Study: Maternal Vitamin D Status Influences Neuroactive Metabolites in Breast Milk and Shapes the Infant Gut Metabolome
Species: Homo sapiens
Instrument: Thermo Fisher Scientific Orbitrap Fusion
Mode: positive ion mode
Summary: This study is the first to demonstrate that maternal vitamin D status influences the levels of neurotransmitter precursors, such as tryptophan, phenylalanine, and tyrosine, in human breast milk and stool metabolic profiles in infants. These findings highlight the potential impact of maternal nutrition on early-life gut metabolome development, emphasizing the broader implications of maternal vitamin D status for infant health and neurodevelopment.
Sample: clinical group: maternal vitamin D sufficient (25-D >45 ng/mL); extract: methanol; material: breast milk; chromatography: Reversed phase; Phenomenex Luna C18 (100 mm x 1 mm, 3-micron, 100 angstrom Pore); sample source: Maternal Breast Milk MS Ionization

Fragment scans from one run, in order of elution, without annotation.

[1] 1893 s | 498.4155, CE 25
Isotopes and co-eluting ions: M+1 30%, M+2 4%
153.0034 (I=262)
155.0191 (I=1544)
171.0139 (I=9999)
172.0136 (I=553)
178.0349 (I=504)
194.0300 (I=2313)
202.0777 (I=223)
223.1179 (I=890)
239.1129 (I=5312)
240.1140 (I=537)
246.1342 (I=491)
262.1289 (I=1305)
391.3056 (I=2185)
392.3080 (I=446)
407.3003 (I=670)
408.3019 (I=176)
414.3215 (I=477)
415.3235 (I=166)
457.3880 (I=246)
475.3996 (I=8485)
476.4020 (I=3010)
498.4150 (I=371)

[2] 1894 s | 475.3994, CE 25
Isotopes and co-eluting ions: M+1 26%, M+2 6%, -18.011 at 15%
96.0809 (I=208)
153.0030 (I=384)
155.0190 (I=1745)
171.0139 (I=9999)
172.0136 (I=754)
178.0348 (I=448)
194.0299 (I=2035)
195.0299 (I=266)
202.0777 (I=698)
223.1183 (I=431)
229.0014 (I=382)
239.1128 (I=2695)
262.1291 (I=450)
346.9442 (I=215)
391.3057 (I=1017)
392.3098 (I=379)
394.0910 (I=230)
407.3009 (I=331)
433.2987 (I=384)
434.2988 (I=552)
457.3883 (I=293)
475.3996 (I=5859)

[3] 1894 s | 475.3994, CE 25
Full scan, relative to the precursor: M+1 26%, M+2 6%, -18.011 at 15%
122.0513 (I=256)
153.0036 (I=1180)
154.0027 (I=293)
155.0191 (I=754)
171.0139 (I=3776)
172.0136 (I=477)
173.0109 (I=272)
194.0301 (I=323)
202.0777 (I=802)
221.1023 (I=926)
223.1183 (I=496)
239.1131 (I=1985)
240.1137 (I=651)
390.2916 (I=261)
391.3055 (I=994)
392.3073 (I=925)
408.3042 (I=257)
434.3003 (I=589)
435.2969 (I=850)
457.3881 (I=1300)
458.3914 (I=1878)
475.3992 (I=9999)

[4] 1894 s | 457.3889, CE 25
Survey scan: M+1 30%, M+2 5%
72.9542 (I=2973)
88.0756 (I=2629)
124.8982 (I=2995)
150.9126 (I=2849)
150.9339 (I=2744)
151.0122 (I=3303)
202.0777 (I=9999)

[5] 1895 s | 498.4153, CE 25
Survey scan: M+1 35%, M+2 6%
153.0034 (I=1755)
155.0191 (I=1127)
171.0140 (I=6279)
172.0136 (I=966)
173.0106 (I=374)
194.0300 (I=328)
202.0777 (I=281)
221.1024 (I=892)
222.1035 (I=296)
223.1183 (I=489)
239.1131 (I=1904)
240.1143 (I=580)
262.1288 (I=253)
391.3059 (I=1170)
392.3079 (I=666)
407.3017 (I=279)
457.3893 (I=1075)
458.3923 (I=1083)
459.3880 (I=323)
475.3996 (I=9999)
476.4022 (I=8998)
477.4004 (I=2693)

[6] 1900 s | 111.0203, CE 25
51.9745 (I=380)
69.0448 (I=9999)
70.0482 (I=639)
97.0095 (I=1327)
107.8539 (I=417)
111.0202 (I=553)

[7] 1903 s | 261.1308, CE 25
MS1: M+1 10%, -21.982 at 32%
82.9633 (I=250)
129.0267 (I=246)
131.0322 (I=259)
150.9365 (I=340)
202.0777 (I=905)
251.9689 (I=320)
261.1308 (I=9999)

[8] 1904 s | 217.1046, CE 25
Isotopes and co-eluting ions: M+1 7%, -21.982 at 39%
70.0003 (I=633)
88.9685 (I=614)
114.9642 (I=586)
152.9389 (I=669)
176.1136 (I=611)
202.0777 (I=2005)
217.1047 (I=9999)

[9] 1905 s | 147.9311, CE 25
64.9273 (I=4533)
105.9538 (I=1305)
110.9319 (I=342)
123.9642 (I=9999)

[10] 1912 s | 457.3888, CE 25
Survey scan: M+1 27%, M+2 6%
88.0758 (I=4084)
202.0777 (I=9999)
379.7962 (I=2966)
455.1104 (I=2693)

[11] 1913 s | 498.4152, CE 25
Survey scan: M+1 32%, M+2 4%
153.0034 (I=164)
155.0190 (I=707)
171.0139 (I=4528)
172.0137 (I=290)
178.0350 (I=212)
194.0300 (I=1138)
221.1023 (I=107)
223.1180 (I=553)
239.1128 (I=2641)
240.1140 (I=309)
246.1341 (I=226)
262.1288 (I=671)
391.3055 (I=1349)
392.3078 (I=327)
407.3004 (I=532)
414.3213 (I=343)
457.3902 (I=383)
475.3989 (I=9999)
476.4014 (I=3230)
498.4150 (I=478)

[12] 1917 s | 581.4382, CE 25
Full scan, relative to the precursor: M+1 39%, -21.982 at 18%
99.0052 (I=170)
107.9382 (I=163)
121.0191 (I=127)
124.9154 (I=137)
125.9219 (I=142)
149.8740 (I=180)
166.0377 (I=177)
202.0777 (I=568)
243.8492 (I=169)
306.2297 (I=162)
541.5568 (I=166)
581.4382 (I=9999)

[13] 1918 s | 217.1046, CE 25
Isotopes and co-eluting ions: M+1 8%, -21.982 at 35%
55.0047 (I=330)
86.9335 (I=356)
105.0814 (I=437)
116.9392 (I=456)
137.9069 (I=381)
145.1231 (I=433)
150.9177 (I=482)
150.9286 (I=524)
150.9348 (I=683)
202.0777 (I=1451)
217.1047 (I=9999)

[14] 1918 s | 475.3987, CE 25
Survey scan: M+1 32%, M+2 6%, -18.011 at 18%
153.0034 (I=230)
155.0190 (I=1571)
171.0139 (I=9999)
172.0136 (I=558)
178.0348 (I=407)
194.0300 (I=2473)
201.0919 (I=184)
202.0777 (I=512)
212.0401 (I=181)
223.1178 (I=327)
239.1129 (I=1689)
240.1146 (I=218)
262.1290 (I=467)
279.9090 (I=155)
355.1876 (I=161)
391.3059 (I=461)
407.3002 (I=255)
408.3659 (I=173)
433.2982 (I=459)
434.3009 (I=457)
475.3996 (I=4960)

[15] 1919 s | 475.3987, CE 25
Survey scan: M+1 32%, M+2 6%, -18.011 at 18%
87.8693 (I=370)
137.0085 (I=467)
153.0033 (I=2265)
154.0028 (I=451)
155.0189 (I=2322)
171.0139 (I=9999)
172.0135 (I=1655)
173.0106 (I=589)
183.9449 (I=400)
194.0305 (I=418)
202.0777 (I=1242)
221.1025 (I=1044)
223.1173 (I=401)
239.1134 (I=1811)
240.1148 (I=449)
391.3065 (I=1128)
392.3080 (I=931)
435.7824 (I=388)
457.3883 (I=734)
458.3902 (I=629)
464.1342 (I=407)
475.4005 (I=5698)

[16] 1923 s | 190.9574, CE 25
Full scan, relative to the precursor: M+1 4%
63.0572 (I=190)
78.9577 (I=164)
83.0024 (I=152)
106.9044 (I=229)
108.9041 (I=9999)
149.0233 (I=344)
149.9306 (I=4255)
159.8109 (I=166)
167.9414 (I=1056)
190.9572 (I=962)

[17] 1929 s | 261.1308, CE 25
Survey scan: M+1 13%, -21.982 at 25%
150.9149 (I=261)
174.7980 (I=224)
202.0777 (I=818)
202.0941 (I=233)
214.7578 (I=243)
261.1308 (I=9999)

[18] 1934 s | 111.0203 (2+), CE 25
61.6225 (I=416)
69.0448 (I=9999)
88.5034 (I=559)
91.8467 (I=421)
97.0095 (I=1377)
98.7224 (I=437)
106.0148 (I=555)
108.5176 (I=752)
115.9641 (I=640)
136.2665 (I=514)
171.9497 (I=452)
173.5446 (I=1226)
202.0777 (I=1448)

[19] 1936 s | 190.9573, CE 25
108.9041 (I=9999)
113.1268 (I=280)
142.9884 (I=373)
149.9306 (I=5248)
150.9341 (I=488)
167.9413 (I=1024)
175.9309 (I=298)

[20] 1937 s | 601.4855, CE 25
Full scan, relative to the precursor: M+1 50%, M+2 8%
150.9124 (I=71)
150.9360 (I=105)
197.0117 (I=412)
198.9909 (I=204)
202.0777 (I=178)
213.0066 (I=707)
214.9858 (I=519)
229.0015 (I=1954)
230.0015 (I=153)
230.9808 (I=105)
232.9962 (I=174)
247.0118 (I=196)
252.0172 (I=93)
267.0898 (I=395)
281.1055 (I=627)
283.0848 (I=366)
297.1003 (I=308)
299.0797 (I=240)
435.2766 (I=149)
449.2943 (I=140)
451.2734 (I=67)
601.4856 (I=9999)

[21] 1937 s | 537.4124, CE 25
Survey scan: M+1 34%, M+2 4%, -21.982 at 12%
84.8724 (I=2971)
132.0962 (I=3037)
169.8664 (I=3235)
202.0777 (I=9999)
267.7743 (I=3427)
268.0537 (I=3696)
478.8687 (I=3423)
494.4383 (I=3562)
537.4105 (I=5082)

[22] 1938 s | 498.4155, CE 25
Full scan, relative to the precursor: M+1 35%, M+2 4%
153.0034 (I=289)
155.0190 (I=1312)
171.0139 (I=7695)
172.0136 (I=523)
178.0350 (I=417)
194.0300 (I=1869)
195.0300 (I=113)
212.0405 (I=108)
221.1025 (I=100)
223.1181 (I=409)
239.1129 (I=2035)
240.1145 (I=215)
246.1340 (I=155)
262.1289 (I=479)
391.3057 (I=796)
392.3080 (I=188)
407.3006 (I=326)
414.3217 (I=224)
457.3896 (I=374)
475.3994 (I=9999)
476.4018 (I=3076)
498.4154 (I=528)

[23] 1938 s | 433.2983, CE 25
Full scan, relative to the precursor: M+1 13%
84.9675 (I=386)
86.0256 (I=408)
137.9425 (I=395)
202.0777 (I=1205)
209.1333 (I=371)
223.0941 (I=363)
229.0018 (I=1142)
369.1419 (I=441)
384.0422 (I=440)
393.2979 (I=9999)
433.2990 (I=2854)

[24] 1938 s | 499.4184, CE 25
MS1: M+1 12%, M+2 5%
137.0085 (I=449)
153.0034 (I=2951)
154.0030 (I=480)
155.0190 (I=2038)
156.0186 (I=296)
171.0139 (I=9999)
172.0136 (I=1719)
173.0107 (I=790)
194.0300 (I=471)
221.1023 (I=1305)
222.1037 (I=333)
223.1180 (I=796)
239.1128 (I=2566)
240.1146 (I=737)
391.3054 (I=1421)
392.3077 (I=868)
457.3890 (I=1167)
458.3909 (I=1284)
459.3905 (I=360)
475.3990 (I=8442)
476.4014 (I=8500)
477.4001 (I=2478)

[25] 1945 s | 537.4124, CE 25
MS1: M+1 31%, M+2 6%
78.9732 (I=187)
114.1104 (I=221)
147.0463 (I=198)
202.0777 (I=688)
245.1791 (I=187)
282.0407 (I=193)
387.8378 (I=191)
413.9801 (I=185)
496.0253 (I=218)
504.4955 (I=216)
537.4121 (I=9999)

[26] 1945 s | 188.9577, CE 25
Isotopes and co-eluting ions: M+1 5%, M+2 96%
55.9629 (I=282)
83.9689 (I=231)
106.9045 (I=9999)
147.9309 (I=4326)
150.9342 (I=575)
150.9403 (I=377)
157.8047 (I=274)
165.9414 (I=757)

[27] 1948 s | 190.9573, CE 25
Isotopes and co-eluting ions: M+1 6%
60.0656 (I=313)
75.9477 (I=330)
93.8563 (I=292)
108.9042 (I=9999)
149.9306 (I=5371)
157.9924 (I=340)
167.9410 (I=770)
190.9569 (I=1088)

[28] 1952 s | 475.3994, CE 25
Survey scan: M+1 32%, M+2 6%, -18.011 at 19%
153.0036 (I=396)
155.0190 (I=1514)
171.0140 (I=9999)
172.0137 (I=603)
178.0352 (I=486)
194.0299 (I=2478)
195.0309 (I=236)
202.0777 (I=648)
223.1182 (I=721)
239.1128 (I=4072)
240.1146 (I=549)
246.1345 (I=344)
262.1293 (I=1016)
357.1547 (I=227)
391.3054 (I=1401)
392.3067 (I=307)
407.3001 (I=758)
408.3034 (I=222)
414.3224 (I=420)
433.2984 (I=359)
434.3009 (I=523)
475.3995 (I=5175)

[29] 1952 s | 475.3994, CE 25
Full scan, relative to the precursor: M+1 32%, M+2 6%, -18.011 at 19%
150.9332 (I=683)
150.9394 (I=472)
153.0032 (I=2059)
155.0188 (I=1467)
171.0139 (I=9999)
172.0141 (I=1172)
173.0106 (I=754)
202.0777 (I=1315)
221.1025 (I=1958)
223.1183 (I=1255)
224.1189 (I=443)
239.1130 (I=3230)
240.1140 (I=1421)
391.3063 (I=1867)
392.3083 (I=1355)
393.3049 (I=443)
435.2995 (I=545)
446.2933 (I=402)
457.3903 (I=1148)
458.3919 (I=1339)
458.8170 (I=474)
475.4003 (I=6991)

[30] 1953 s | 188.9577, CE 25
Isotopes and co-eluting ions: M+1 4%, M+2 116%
82.0138 (I=220)
106.9045 (I=9999)
147.9309 (I=4951)
150.9041 (I=206)
150.9115 (I=294)
150.9354 (I=422)
150.9435 (I=269)
165.9415 (I=1097)

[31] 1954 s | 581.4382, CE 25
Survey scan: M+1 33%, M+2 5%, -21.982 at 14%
109.9652 (I=66)
113.0414 (I=67)
159.9088 (I=61)
187.8501 (I=86)
202.0777 (I=229)
271.1810 (I=75)
273.8465 (I=70)
452.7752 (I=72)
485.5837 (I=74)
581.4384 (I=9999)

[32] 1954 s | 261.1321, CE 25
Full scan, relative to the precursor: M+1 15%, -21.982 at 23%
55.0588 (I=149)
150.9336 (I=376)
150.9401 (I=253)
158.0733 (I=184)
180.0382 (I=208)
202.0777 (I=578)
202.1100 (I=197)
261.1308 (I=9999)

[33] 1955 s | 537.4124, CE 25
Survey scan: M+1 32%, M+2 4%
74.8970 (I=227)
78.1032 (I=241)
96.0959 (I=204)
108.1461 (I=200)
115.8843 (I=251)
168.9906 (I=218)
202.0777 (I=800)
271.7003 (I=290)
537.4122 (I=9999)

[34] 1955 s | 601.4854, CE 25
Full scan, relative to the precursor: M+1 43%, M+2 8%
197.0116 (I=706)
198.9908 (I=310)
202.0777 (I=411)
213.0066 (I=1216)
214.0065 (I=292)
214.9858 (I=1022)
229.0015 (I=3791)
230.0014 (I=895)
230.9981 (I=353)
232.9964 (I=677)
238.0018 (I=437)
247.0121 (I=1319)
248.9912 (I=289)
252.0176 (I=1067)
253.0182 (I=295)
267.0898 (I=644)
281.1057 (I=892)
282.1062 (I=506)
283.0851 (I=411)
297.1001 (I=647)
299.0800 (I=373)
601.4861 (I=9999)

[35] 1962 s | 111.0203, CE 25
69.0448 (I=9999)
71.0082 (I=612)
97.0095 (I=1636)

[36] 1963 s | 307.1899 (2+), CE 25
114.0612 (I=2433)
119.5155 (I=2549)
125.6275 (I=3008)
126.3510 (I=2898)
135.3577 (I=2600)
150.9317 (I=4521)
150.9384 (I=4882)
173.5462 (I=4643)
202.0777 (I=9999)
222.0326 (I=3147)
223.8093 (I=2531)
233.8802 (I=2759)
382.2708 (I=2829)

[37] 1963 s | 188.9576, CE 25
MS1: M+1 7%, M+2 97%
60.0412 (I=383)
63.9479 (I=328)
93.8576 (I=288)
93.9989 (I=344)
106.9045 (I=9999)
147.9309 (I=5102)
150.0876 (I=363)
165.9417 (I=1684)
188.9577 (I=1001)

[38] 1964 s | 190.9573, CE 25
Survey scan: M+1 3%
108.9041 (I=9999)
149.9306 (I=4333)
150.9310 (I=402)
150.9372 (I=505)
164.8996 (I=377)
167.9415 (I=625)

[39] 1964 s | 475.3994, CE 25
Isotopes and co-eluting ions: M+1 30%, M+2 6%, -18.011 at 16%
68.0158 (I=614)
93.0136 (I=562)
155.0188 (I=1543)
155.0755 (I=509)
163.1543 (I=528)
171.0139 (I=9999)
194.0299 (I=2766)
202.0777 (I=1857)
209.2301 (I=497)
223.1181 (I=713)
239.1133 (I=3332)
240.1150 (I=604)
262.1281 (I=1016)
322.3589 (I=542)
344.8927 (I=549)
391.3064 (I=1411)
414.3248 (I=563)
475.4001 (I=8207)

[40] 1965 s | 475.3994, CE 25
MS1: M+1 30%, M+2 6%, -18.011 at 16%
137.0086 (I=422)
153.0033 (I=2986)
154.0030 (I=388)
155.0005 (I=342)
155.0190 (I=1731)
156.0189 (I=516)
171.0139 (I=9999)
172.0139 (I=1509)
173.0108 (I=918)
194.0297 (I=458)
202.0777 (I=832)
221.1022 (I=981)
223.1184 (I=621)
239.1128 (I=2279)
240.1145 (I=683)
391.3059 (I=880)
392.3080 (I=942)
408.3034 (I=320)
434.3007 (I=357)
457.3903 (I=407)
458.3918 (I=834)
475.3998 (I=3496)

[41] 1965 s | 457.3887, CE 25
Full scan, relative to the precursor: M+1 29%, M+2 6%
88.0757 (I=5165)
150.9174 (I=3288)
150.9344 (I=3952)
150.9523 (I=2685)
202.0777 (I=9999)
298.7918 (I=2578)

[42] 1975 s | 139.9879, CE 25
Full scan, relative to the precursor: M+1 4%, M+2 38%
90.9781 (I=8285)
91.4114 (I=8324)
123.6788 (I=9999)

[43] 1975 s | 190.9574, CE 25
53.9310 (I=290)
89.0067 (I=274)
89.9477 (I=276)
99.8522 (I=296)
105.0202 (I=281)
108.9042 (I=9999)
148.8920 (I=300)
149.0232 (I=450)
149.9306 (I=4975)
150.9496 (I=301)
167.9413 (I=1230)
190.9574 (I=642)

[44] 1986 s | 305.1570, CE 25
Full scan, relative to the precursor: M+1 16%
127.9651 (I=762)
131.1447 (I=778)
182.9814 (I=931)
197.1811 (I=814)
202.0777 (I=2905)
208.7761 (I=933)
244.9829 (I=811)
301.8275 (I=871)
305.1572 (I=9999)

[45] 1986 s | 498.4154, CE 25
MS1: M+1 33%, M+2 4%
153.0034 (I=362)
155.0190 (I=1603)
156.0186 (I=118)
171.0139 (I=9999)
172.0136 (I=624)
178.0349 (I=472)
194.0299 (I=2152)
195.0304 (I=147)
221.1023 (I=106)
223.1180 (I=539)
239.1129 (I=2441)
240.1142 (I=242)
246.1340 (I=142)
262.1289 (I=578)
391.3057 (I=899)
392.3076 (I=180)
407.3004 (I=325)
414.3215 (I=227)
457.3899 (I=224)
475.3994 (I=7153)
476.4018 (I=2375)
498.4154 (I=348)

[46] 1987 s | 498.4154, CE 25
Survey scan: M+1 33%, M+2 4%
137.0085 (I=432)
153.0034 (I=2558)
154.0030 (I=395)
155.0190 (I=1714)
171.0139 (I=9999)
172.0136 (I=1675)
173.0108 (I=668)
194.0299 (I=428)
221.1023 (I=1758)
222.1034 (I=377)
223.1180 (I=1006)
239.1129 (I=3576)
240.1142 (I=958)
391.3056 (I=2165)
392.3078 (I=1572)
393.3055 (I=458)
407.3006 (I=448)
457.3892 (I=1103)
458.3915 (I=1239)
475.3995 (I=7944)
476.4018 (I=7904)
477.4007 (I=2125)

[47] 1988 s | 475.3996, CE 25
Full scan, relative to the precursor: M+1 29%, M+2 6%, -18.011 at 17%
84.0185 (I=335)
110.9666 (I=318)
123.9050 (I=351)
126.8504 (I=345)
137.0086 (I=631)
150.9372 (I=427)
153.0032 (I=3354)
155.0190 (I=1499)
171.0139 (I=9999)
172.0135 (I=643)
202.0777 (I=1240)
219.1392 (I=379)
221.1022 (I=1413)
223.1182 (I=768)
224.8355 (I=352)
239.1126 (I=1961)
339.7009 (I=347)
384.7896 (I=328)
391.3054 (I=1345)
406.2952 (I=403)
457.3901 (I=807)
475.4005 (I=3454)

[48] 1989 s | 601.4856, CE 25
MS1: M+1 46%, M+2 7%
79.0459 (I=686)
157.1184 (I=754)
197.0118 (I=1290)
202.0777 (I=2485)
213.0064 (I=2544)
214.9856 (I=1319)
217.2456 (I=693)
229.0015 (I=4257)
230.0016 (I=1501)
232.9973 (I=975)
247.0123 (I=2417)
252.0176 (I=1478)
281.1054 (I=1595)
303.1890 (I=724)
397.2743 (I=781)
601.4875 (I=9999)

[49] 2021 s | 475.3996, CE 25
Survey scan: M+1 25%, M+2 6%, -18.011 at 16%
143.1553 (I=259)
155.0190 (I=648)
171.0139 (I=6948)
189.8334 (I=312)
194.0305 (I=534)
202.0777 (I=984)
223.1183 (I=646)
239.1132 (I=4250)
239.1927 (I=284)
240.1142 (I=415)
246.1340 (I=284)
262.1292 (I=693)
283.3051 (I=278)
391.3059 (I=2340)
392.3093 (I=319)
407.3006 (I=979)
414.0191 (I=364)
434.3023 (I=370)
444.3220 (I=254)
475.4000 (I=9999)

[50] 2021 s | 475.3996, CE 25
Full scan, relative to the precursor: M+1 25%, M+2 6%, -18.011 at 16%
83.0375 (I=727)
150.9347 (I=1084)
150.9481 (I=898)
153.0033 (I=2673)
155.0194 (I=1462)
156.0187 (I=709)
164.8869 (I=732)
171.0139 (I=9999)
172.0136 (I=1105)
173.0109 (I=679)
202.0777 (I=2514)
221.1026 (I=1849)
223.1182 (I=737)
239.1132 (I=2456)
240.1155 (I=805)
344.4163 (I=731)
345.2582 (I=746)
391.3055 (I=1814)
392.3076 (I=1476)
456.2011 (I=836)
458.3926 (I=1976)
475.4005 (I=9706)

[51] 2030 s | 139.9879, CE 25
68.0218 (I=2619)
104.1226 (I=2895)
110.8799 (I=2466)
116.9720 (I=9999)
126.0113 (I=2505)
135.9488 (I=2546)

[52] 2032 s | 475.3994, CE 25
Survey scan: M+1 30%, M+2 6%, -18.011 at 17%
81.9895 (I=232)
110.8492 (I=273)
137.0082 (I=293)
137.1581 (I=216)
153.0033 (I=1583)
155.0191 (I=657)
171.0139 (I=5112)
202.0777 (I=853)
221.1024 (I=1952)
223.1179 (I=839)
239.1130 (I=3283)
389.2914 (I=392)
391.3057 (I=2357)
392.3085 (I=729)
407.3013 (I=452)
434.3018 (I=608)
457.3902 (I=1260)
458.3922 (I=676)
467.5432 (I=239)
475.3997 (I=9999)

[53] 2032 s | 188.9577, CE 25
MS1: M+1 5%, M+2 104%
52.9031 (I=262)
57.8915 (I=227)
106.9045 (I=9999)
147.9309 (I=4677)
149.9682 (I=242)
150.9352 (I=438)
165.9417 (I=707)

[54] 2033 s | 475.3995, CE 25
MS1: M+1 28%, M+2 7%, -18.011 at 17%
155.0190 (I=1371)
171.0139 (I=9999)
172.0129 (I=899)
194.0298 (I=1251)
202.0777 (I=2386)
222.0465 (I=857)
223.1193 (I=967)
237.8994 (I=688)
239.1129 (I=4450)
240.1128 (I=1080)
363.2339 (I=881)
391.3055 (I=842)
392.3075 (I=1376)
475.4006 (I=6176)

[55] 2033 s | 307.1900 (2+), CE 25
85.9185 (I=2654)
113.7687 (I=2739)
150.9338 (I=6664)
190.8748 (I=2873)
202.0777 (I=9999)
231.1512 (I=3008)
247.5290 (I=2964)
277.3288 (I=3029)
315.3650 (I=3225)
316.2167 (I=3037)
497.0449 (I=2954)

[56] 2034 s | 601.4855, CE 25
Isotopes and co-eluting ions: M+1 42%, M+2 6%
197.0118 (I=820)
198.9901 (I=358)
202.0777 (I=876)
213.0064 (I=1171)
214.9859 (I=870)
229.0014 (I=4377)
232.9953 (I=497)
247.0119 (I=1321)
248.9918 (I=290)
252.0178 (I=478)
267.0894 (I=813)
281.1058 (I=1462)
282.1068 (I=370)
283.0848 (I=771)
297.1003 (I=914)
299.0796 (I=572)
317.0900 (I=318)
435.2757 (I=322)
449.2919 (I=335)
467.0527 (I=283)
591.5229 (I=274)
601.4856 (I=9999)

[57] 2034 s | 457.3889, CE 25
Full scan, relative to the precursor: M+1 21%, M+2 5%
165.2002 (I=2881)
171.0139 (I=6606)
202.0777 (I=9999)
332.8388 (I=3401)
453.4828 (I=3117)

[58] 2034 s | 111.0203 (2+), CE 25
53.8827 (I=774)
64.4823 (I=752)
69.0447 (I=2920)
74.9020 (I=834)
78.2134 (I=778)
88.0046 (I=1133)
88.5033 (I=1765)
97.0095 (I=9999)
97.5083 (I=897)
99.5121 (I=2333)
104.0960 (I=828)
106.0148 (I=2629)
108.5175 (I=6308)
111.0202 (I=1737)
115.9641 (I=3606)
128.7313 (I=826)
133.9748 (I=1999)
138.9797 (I=845)
167.0570 (I=871)
173.5477 (I=1368)
189.6545 (I=898)
202.0777 (I=2413)

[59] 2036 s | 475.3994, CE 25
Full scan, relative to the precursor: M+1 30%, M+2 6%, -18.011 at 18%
77.9538 (I=2717)
81.0634 (I=2629)
117.1525 (I=2915)
150.9332 (I=5371)
152.9703 (I=2597)
164.0280 (I=3056)
171.0139 (I=7909)
173.0106 (I=4023)
202.0777 (I=9999)
206.0252 (I=3083)
239.1125 (I=3181)
320.7371 (I=2905)
340.3807 (I=2956)

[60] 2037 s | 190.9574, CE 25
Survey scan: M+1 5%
53.0520 (I=260)
106.9046 (I=422)
108.9042 (I=9999)
149.9306 (I=5190)
150.9334 (I=506)
167.9413 (I=1101)
